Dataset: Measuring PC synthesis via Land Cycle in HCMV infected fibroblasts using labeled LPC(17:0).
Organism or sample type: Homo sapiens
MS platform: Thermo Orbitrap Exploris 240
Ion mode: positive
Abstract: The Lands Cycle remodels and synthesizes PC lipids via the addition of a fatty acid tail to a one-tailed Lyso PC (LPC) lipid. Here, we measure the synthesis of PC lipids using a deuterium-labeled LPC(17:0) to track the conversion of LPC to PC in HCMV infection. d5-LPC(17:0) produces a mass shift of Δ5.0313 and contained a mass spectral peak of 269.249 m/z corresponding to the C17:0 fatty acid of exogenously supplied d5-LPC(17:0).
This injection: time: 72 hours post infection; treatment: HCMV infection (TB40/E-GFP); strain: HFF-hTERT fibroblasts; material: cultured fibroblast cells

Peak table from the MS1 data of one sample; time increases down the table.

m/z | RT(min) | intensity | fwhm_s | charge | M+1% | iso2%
757.0527 | 7.13 | 5.4e5 | 5 | - | - | -
1480.0391 | 7.14 | 7.8e5 | 3 | - | - | -
394.2226 | 7.14 | 7.7e5 | 7 | - | - | -
745.4967 | 7.14 | 5.2e5 | 6 | - | - | -
828.5506 | 7.15 | 8.2e5 | 6 | - | - | -
436.2692 | 7.15 | 7.5e5 | 23 | - | - | -
770.0614 | 7.15 | 6.2e5 | 4 | - | - | -
1472.0653 | 7.15 | 5.7e5 | 3 | - | - | -
478.3889 | 7.15 | 4.5e5 | 13 | - | - | -
802.6047 | 7.15 | 4.4e5 | 11 | - | - | -
257.2669 | 7.16 | 5.4e5 | 4 | - | - | -
524.5034 | 7.17 | 7.6e5 | 4 | - | - | -
1541.1328 | 7.17 | 6.3e5 | 7 | - | - | -
413.2661 | 7.17 | 4.1e5 | 4 | - | - | -
744.4935 | 7.18 | 6.7e5 | 4 | - | - | -
707.5965 | 7.18 | 4.7e5 | 4 | - | - | -
794.5928 | 7.19 | 5.3e5 | 3 | - | - | -
704.5569 | 7.20 | 8.8e5 | 12 | - | - | -
848.5393 | 7.20 | 7.6e5 | 9 | - | - | -
842.6265 | 7.20 | 6.0e5 | 7 | - | - | -
821.5883 | 7.21 | 5.2e5 | 14 | - | - | -
729.5258 | 7.21 | 2.9e5 | 4 | - | - | -
1335.8515 | 7.22 | 7.4e5 | 4 | - | - | -
759.2217 | 7.23 | 6.4e5 | 9 | - | - | -
854.5672 | 7.23 | 5.1e5 | 6 | - | - | -
726.5052 | 7.24 | 8.0e5 | 5 | - | - | -
962.6769 | 7.24 | 5.8e5 | 5 | - | - | -
493.4078 | 7.24 | 5.4e5 | 8 | - | - | -
796.5260 | 7.24 | 4.9e5 | 10 | - | - | -
967.6320 | 7.24 | 4.8e5 | 4 | - | - | -
1532.0736 | 7.25 | 6.5e5 | 7 | 1 | 140 | -
718.5642 | 7.25 | 4.0e5 | 6 | - | - | -
685.2037 | 7.26 | 9.2e5 | 24 | - | - | -
1578.0723 | 7.26 | 8.2e5 | 7 | - | - | -
300.0613 | 7.26 | 4.5e5 | 5 | - | - | -
625.5187 | 7.26 | 3.8e5 | 5 | - | - | -
301.0584 | 7.26 | 3.7e5 | 4 | - | - | -
209.1173 | 7.26 | 3.6e5 | 12 | - | - | -
1524.1013 | 7.27 | 8.9e5 | 7 | 1 | 85 | 42
415.0367 | 7.27 | 8.6e5 | 3 | - | - | -
1556.0857 | 7.27 | 8.4e5 | 6 | 1 | 137 | 85
1504.1300 | 7.27 | 8.2e5 | 7 | 1 | 131 | -
281.0511 | 7.27 | 7.8e5 | 3 | - | - | -
891.6800 | 7.27 | 6.2e5 | 8 | - | - | -
1289.8437 | 7.27 | 5.6e5 | 4 | - | - | -
1512.1013 | 7.27 | 5.2e5 | 2 | - | - | -
1549.1086 | 7.27 | 5.0e5 | 7 | - | - | -
478.3162 | 7.27 | 4.7e5 | 9 | - | - | -
1336.8544 | 7.27 | 4.7e5 | 4 | - | - | -
411.3621 | 7.27 | 4.0e5 | 4 | - | - | -
826.5953 | 7.27 | 4.0e5 | 5 | - | - | -
963.6818 | 7.27 | 3.9e5 | 4 | - | - | -
1554.0673 | 7.27 | 3.7e5 | 5 | - | - | -
868.6417 | 7.27 | 2.8e5 | 7 | - | - | -
1602.0918 | 7.28 | 7.9e5 | 4 | - | - | -
730.5727 | 7.28 | 6.6e5 | 6 | - | - | -
835.5267 | 7.28 | 6.5e5 | 5 | - | - | -
550.6281 | 7.28 | 4.6e5 | 6 | - | - | -
257.2668 | 7.28 | 4.2e5 | 12 | - | - | -
696.4937 | 7.29 | 6.8e5 | 6 | 1 | 47 | -
369.3513 | 7.29 | 2.6e5 | 4 | - | - | -
526.2928 | 7.30 | 4.5e5 | 4 | - | - | -
531.4448 | 7.30 | 3.1e5 | 7 | - | - | -
804.6119 | 7.31 | 4.4e5 | 7 | - | - | -
687.2009 | 7.31 | 2.9e5 | 5 | - | - | -
802.5343 | 7.31 | 2.5e5 | 4 | - | - | -
736.5287 | 7.32 | 6.2e5 | 7 | - | - | -
862.5563 | 7.32 | 4.1e5 | 7 | - | - | -
828.5084 | 7.32 | 2.8e5 | 5 | - | - | -
466.2591 | 7.32 | 2.4e5 | 6 | - | - | -
1106.7561 | 7.33 | 8.9e5 | 5 | 1 | 76 | -
841.5782 | 7.33 | 6.3e5 | 9 | - | - | -
1128.7381 | 7.33 | 4.5e5 | 9 | 1 | 68 | -
752.5197 | 7.34 | 7.9e5 | 5 | 1 | 55 | -
502.2927 | 7.34 | 7.6e5 | 5 | - | - | -
556.5296 | 7.34 | 5.8e5 | 13 | - | - | -
615.5387 | 7.34 | 4.5e5 | 9 | - | - | -
441.2247 | 7.35 | 3.9e5 | 5 | - | - | -
824.5403 | 7.35 | 3.8e5 | 4 | - | - | -
404.2068 | 7.35 | 3.2e5 | 7 | - | - | -
1277.8461 | 7.36 | 6.3e5 | 4 | 1 | 75 | -
541.4458 | 7.36 | 3.2e5 | 6 | - | - | -
740.5566 | 7.37 | 6.8e5 | 6 | - | - | -
254.2842 | 7.37 | 4.1e5 | 4 | - | - | -
399.1780 | 7.37 | 3.7e5 | 4 | - | - | -
585.4831 | 7.37 | 3.6e5 | 6 | - | - | -
425.3624 | 7.38 | 7.5e5 | 8 | - | - | -
816.6075 | 7.38 | 3.0e5 | 5 | - | - | -
419.3158 | 7.38 | 2.4e5 | 6 | - | - | -
624.2364 | 7.40 | 2.9e5 | 4 | - | - | -
934.6374 | 7.41 | 8.6e5 | 4 | 1 | 60 | -
679.5982 | 7.41 | 5.8e5 | 5 | - | - | -
1538.0803 | 7.41 | 5.3e5 | 4 | - | - | -
741.5608 | 7.41 | 3.4e5 | 6 | - | - | -
857.5861 | 7.41 | 2.5e5 | 4 | - | - | -
665.6357 | 7.42 | 7.3e5 | 2 | - | - | -
1514.0740 | 7.42 | 5.8e5 | 3 | 1 | 95 | -
780.5896 | 7.42 | 4.3e5 | 6 | - | - | -
837.6083 | 7.42 | 3.6e5 | 6 | - | - | -
1482.0856 | 7.42 | 3.2e5 | 3 | 1 | 145 | -
